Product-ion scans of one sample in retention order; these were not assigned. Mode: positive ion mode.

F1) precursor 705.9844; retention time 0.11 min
strong (>30%): 644.0112
medium (5-30%): 602.0153 622.0274 645.0173 685.9706 705.9816
weak (<5%): 657.9808

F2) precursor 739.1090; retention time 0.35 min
strong (>30%): 101.0592 118.0862 622.0274
medium (5-30%): 100.0750 623.0334
weak (<5%): 162.0499

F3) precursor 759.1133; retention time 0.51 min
strong (>30%): 121.0643 622.0276
medium (5-30%): 138.0908 623.0316
weak (<5%): 122.0680

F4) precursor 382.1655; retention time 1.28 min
strong (>30%): 184.0278 202.0384 220.0496
medium (5-30%): 84.9599 138.0220 156.0328 174.0446 185.0309 203.0424 283.0967
weak (<5%): 301.1082

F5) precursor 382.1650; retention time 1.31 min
strong (>30%): 184.0284 202.0388
medium (5-30%): 84.9596 156.0329 174.0441 203.0424 220.0491 283.0959
weak (<5%): 138.0214 185.0292 192.0540 301.1079

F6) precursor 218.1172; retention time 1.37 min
strong (>30%): 122.0580 137.0605
medium (5-30%): 84.9603 100.0761 128.0547 138.0212 140.0695 146.0645 156.0104 156.0319 172.0060 174.0445 190.0159
weak (<5%): 72.0833 82.0640 158.0589 176.9824 192.0534

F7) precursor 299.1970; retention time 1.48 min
strong (>30%): 152.1421 299.1965
medium (5-30%): 84.9603 138.1256 150.1291 169.1717 179.1566 253.0643 281.1928
weak (<5%): 202.0387

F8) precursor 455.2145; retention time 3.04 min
strong (>30%): 195.0762 223.0708
medium (5-30%): 70.0657 116.0693 129.0988 133.0773 173.0925 196.0797 224.0731 237.1261 294.1463
weak (<5%): 84.0424 86.0966 136.0770 147.0777 161.0679 166.0500 167.0821 179.0801 186.1266 197.0937 199.1078 225.0781 232.1426 238.1225 258.1310 293.0607 322.1391

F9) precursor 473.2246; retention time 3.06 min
strong (>30%): 195.0767 223.0712
medium (5-30%): 116.0704 187.1075 196.0796 224.0742 294.1457 322.1397
weak (<5%): 183.1137 185.0921 213.0880 232.1434

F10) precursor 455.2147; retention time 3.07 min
strong (>30%): 195.0758 223.0710
medium (5-30%): 116.0708 196.0801 224.0755 294.1432 322.1417
weak (<5%): 70.0655 110.0704 136.0748 166.0506 197.0877 237.1242 244.1330

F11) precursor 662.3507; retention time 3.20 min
strong (>30%): 345.1932 373.1871 402.2142 430.2108 529.2773
medium (5-30%): 173.0908 187.1084 231.1132 346.1927 374.1932 403.2113 431.2150 448.2235 472.2542 484.2556 501.2825 530.2759 531.2816
weak (<5%): 116.0728 147.1149 215.1351 219.1127 245.1246 269.1101 279.1331 328.1607 455.2252 622.0244

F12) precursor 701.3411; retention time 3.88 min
strong (>30%): 267.1155 293.0948
medium (5-30%): 86.0966 104.0527 159.0584 162.0537 189.0689 201.0687 220.1329 225.1593 245.1857 248.1275 275.1388 276.0680 294.0991 302.1515 406.1782 407.1833 537.2750 555.2823
weak (<5%): 221.1361 248.0733 249.1313 268.1199 271.1638 274.1582 295.0955 538.2745

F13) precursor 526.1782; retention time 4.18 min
strong (>30%): 485.1519 503.1619
medium (5-30%): 369.1751 387.1880 405.1973 423.2077 486.1566 487.1571 504.1648 505.1624 521.1712
weak (<5%): 467.1404

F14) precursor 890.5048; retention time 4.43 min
strong (>30%): 242.1495 327.2382 341.2164 355.2329 454.3015 567.3854
medium (5-30%): 157.1330 171.1113 185.1281 218.1141 227.1030 270.1812 340.1928 342.2187 356.2353 383.2709 409.2821 411.2179 426.3053 455.3078 468.3220 485.2698 539.3891 568.3868 606.8207 802.4061 873.4406 890.5015

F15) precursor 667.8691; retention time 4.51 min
strong (>30%): 229.1547
medium (5-30%): 169.1337 172.0687 183.1495 197.1257 211.1452 214.1146 230.1595 425.2763
weak (<5%): 70.0638 86.0967 129.1022 144.0773 173.0933 231.1093 259.0967 308.2040 343.1605 370.1354 371.1427 388.1538 407.2688 469.2027 487.2206 549.1980 566.2273 583.2592 584.2318

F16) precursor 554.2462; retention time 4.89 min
strong (>30%): 554.2448
medium (5-30%): 536.2349 537.2446
weak (<5%): 126.0223 148.0033 219.1018 413.2648 484.2602 500.2222 501.2269 502.2645 503.2615 518.2278 519.2361 538.2352 538.2814 551.3496

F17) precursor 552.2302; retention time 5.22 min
strong (>30%): 395.2240 413.2375 493.1927 511.2035
medium (5-30%): 147.1146 357.2703 396.2313 411.2243 414.2421 415.2333 429.2318 431.2439 432.2577 494.1978 495.1919 512.2078 513.2083
weak (<5%): 149.1324 154.9318 337.1718 393.2235 399.2159 412.2214 412.2725 446.8210 529.2139 536.3646 549.3464

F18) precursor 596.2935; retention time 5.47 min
strong (>30%): 594.2775 596.2922
medium (5-30%): 576.2714 578.2769
weak (<5%): 204.0838 560.2586

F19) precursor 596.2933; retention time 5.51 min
strong (>30%): 596.2924
medium (5-30%): 578.2853 594.2773
weak (<5%): 144.0670 204.0876 542.2714 579.2878 580.2899

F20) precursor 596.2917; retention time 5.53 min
strong (>30%): 594.2759 596.2926
medium (5-30%): 578.2908
weak (<5%): 511.1965

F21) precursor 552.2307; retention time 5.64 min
strong (>30%): 395.2263 413.2359 493.1941 511.2037 529.2154
medium (5-30%): 135.1171 147.1181 357.2802 396.2279 414.2403 415.2374 431.2470 449.2602 494.1964 512.2061 513.2042 530.2177 531.2147 547.2261
weak (<5%): 119.0873 335.2383 337.1708 417.1277 432.2502 450.2638 495.1920 532.2131 548.2223

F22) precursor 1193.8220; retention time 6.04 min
strong (>30%): 413.2664
medium (5-30%): 411.2532 414.2695 415.2734 803.5427 804.5409
weak (<5%): 412.2565 801.5275

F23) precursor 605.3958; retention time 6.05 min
strong (>30%): 400.2443 408.2415 408.7443 409.2497 417.2471 426.2522 426.7548 427.2166 445.2261
medium (5-30%): 309.2577 325.2523 326.2577 355.2630 371.2589 372.2620 373.2682 400.7473 401.2516 409.7508 410.2542 411.2493 417.7472 418.2545 418.7582 428.2189 446.2292 447.2414 463.2384

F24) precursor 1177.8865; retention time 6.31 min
strong (>30%): 357.2794
medium (5-30%): 339.2688 358.2825 375.2896 785.5925 786.5961
weak (<5%): 359.2858 376.2930

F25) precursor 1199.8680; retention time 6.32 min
strong (>30%): 415.2825
medium (5-30%): 413.2668 416.2859 433.2932 807.5745 808.5791
weak (<5%): 417.2889 434.2963

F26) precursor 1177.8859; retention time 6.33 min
strong (>30%): 357.2794
medium (5-30%): 339.2689 358.2827 375.2895 785.5922 786.5961
weak (<5%): 359.2860 373.2744 376.2930

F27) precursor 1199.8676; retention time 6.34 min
strong (>30%): 413.2664 415.2822
medium (5-30%): 414.2701 416.2857 433.2933 807.5751 808.5774
weak (<5%): 417.2888 434.2969

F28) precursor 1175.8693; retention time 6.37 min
strong (>30%): 357.2794 358.2817
medium (5-30%): 355.2654 373.2739 375.2868 783.5800
weak (<5%): 339.2693 359.2843 374.2792 376.2914 784.5830 786.6003

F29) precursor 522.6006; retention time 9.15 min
strong (>30%): 522.5992
medium (5-30%): 209.0774
weak (<5%): 235.1211

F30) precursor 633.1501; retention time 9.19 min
strong (>30%): 633.1502
medium (5-30%): 355.0724 357.0681
weak (<5%): 73.0476 123.0364 179.0689 181.0836 224.0619 225.0603 266.9990 285.0117 287.0072 299.0610 300.0663 301.0625 305.1760 356.0785 358.0656 361.0264 371.0975 373.0966

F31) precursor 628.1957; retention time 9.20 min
strong (>30%): 223.0635 299.0615 355.0713 356.0713
medium (5-30%): 73.0464 121.0151 137.0084 177.0859 209.0784 224.0631 225.0431 226.0457 266.9976 268.0091 281.0485 282.0519 285.0091 286.0081 300.0652 341.0180 357.0660 359.0267 360.0256 371.1024 372.1031 429.0837 625.0350 625.3965

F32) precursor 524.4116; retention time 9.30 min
strong (>30%): 522.5981
medium (5-30%): 165.0921 270.3201
weak (<5%): 123.0834 181.0834 184.8880 209.0771 265.1037 265.1335 281.1375 298.3505 335.1863

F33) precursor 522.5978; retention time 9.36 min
strong (>30%): 522.5978
medium (5-30%): 375.2632

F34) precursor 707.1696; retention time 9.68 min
strong (>30%): 707.1691
medium (5-30%): 357.0688
weak (<5%): 149.0444 179.1059 184.8879 225.0481 268.9906 285.0142 286.0064 287.0080 299.0614 300.0674 301.0564 355.0762 356.0780 358.0652 361.0277 369.1785 371.0999 373.1093 704.7159 705.5526

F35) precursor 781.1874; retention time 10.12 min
strong (>30%): 781.1860
medium (5-30%): 223.0621 355.0707 356.0724 357.0701
weak (<5%): 225.0423 267.0032 281.0524 282.0465 284.8130 285.0082 299.0617 300.0605 301.0636 341.0178 342.0163 343.0143 358.0682 359.0269 360.0352 361.0300 371.1083 373.0972 417.0348 429.0891 430.0822 431.0879 447.1111

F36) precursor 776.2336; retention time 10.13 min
strong (>30%): 299.0634 355.0700 356.0707 359.0281 371.1010
medium (5-30%): 149.0443 167.0546 223.0627 224.0654 225.0424 266.9997 281.0537 282.0527 285.0100 286.0088 297.0815 300.0618 301.0595 341.0162 342.0227 357.0701 360.0201 372.0998 373.0870 429.0908 430.0841 431.0852 445.1161

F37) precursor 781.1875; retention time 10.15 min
strong (>30%): 781.1862
medium (5-30%): 223.0631 286.0117 299.0647 301.0668 355.0679 356.0707 357.0672 359.0305 360.0288 371.1031 373.0966
weak (<5%): 73.0472 125.0217 149.0453 225.0601 226.0471 281.0489 297.0834 300.0586 341.0182 342.0159 343.0151 361.0294 372.0992 430.0889 431.0875 447.1119

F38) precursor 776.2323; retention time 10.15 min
strong (>30%): 299.0620 355.0715 356.0708
medium (5-30%): 149.0435 223.0629 225.0435 266.9962 281.0528 282.0535 285.0095 286.0112 300.0621 301.0629 341.0161 342.0152 357.0703 358.0662 359.0284 360.0245 361.0290 371.0993 372.1027 373.0879 416.0387 429.0885 430.0853 445.1204 503.1149

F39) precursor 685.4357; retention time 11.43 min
strong (>30%): 685.4359

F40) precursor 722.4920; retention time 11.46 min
strong (>30%): 685.4363
medium (5-30%): 495.2662 551.3293 607.3916 663.4536 686.4405
weak (<5%): 496.2735 552.3302 608.3946 664.4557

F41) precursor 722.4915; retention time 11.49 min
strong (>30%): 685.4365 686.4399
medium (5-30%): 495.2669 551.3297 607.3911 663.4503
weak (<5%): 496.2663 552.3345 608.3994

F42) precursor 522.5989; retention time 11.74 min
strong (>30%): 522.6000
medium (5-30%): 137.0586 153.0521 177.0856 179.0658 191.0675 223.0894 233.1212 285.1329 293.1347 295.1500 464.2684
weak (<5%): 80.9482 123.0446 237.1154 249.1075 263.1263 277.1086 279.1222 298.3425

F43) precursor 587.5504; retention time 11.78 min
strong (>30%): 587.5500
medium (5-30%): 90.9795 123.0415 132.9869 137.0559 163.0749 184.8900 190.9042 195.0931 197.0785 207.0988 209.0809 237.1149 267.1266 271.1081 585.2996 585.4914

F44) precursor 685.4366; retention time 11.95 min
strong (>30%): 685.4373
medium (5-30%): 123.0406 158.9643 211.0930 683.6308
weak (<5%): 179.0678 197.0742 253.1040 271.1181 309.1267 309.1669

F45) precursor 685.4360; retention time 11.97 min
strong (>30%): 685.4366
medium (5-30%): 123.0403 181.0812 197.0777 237.1147 255.1230 683.4292 683.6367
weak (<5%): 223.0958 397.1790

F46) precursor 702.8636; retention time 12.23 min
strong (>30%): 158.9644 226.9513
medium (5-30%): 90.9769 227.9558 280.8908 294.9347 362.9265 430.9091
weak (<5%): 200.9500 281.8979

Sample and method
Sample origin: Acinonyx jubatus
MS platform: maXis
Method: C18 positive ESI maXis
Health: healthy
Material: feces
Treatment: diet change to new meat diet
Time: Pre-transition
Project: SEED - Cheetah diet / liver necrosis study -- data with LC RT shift
MassIVE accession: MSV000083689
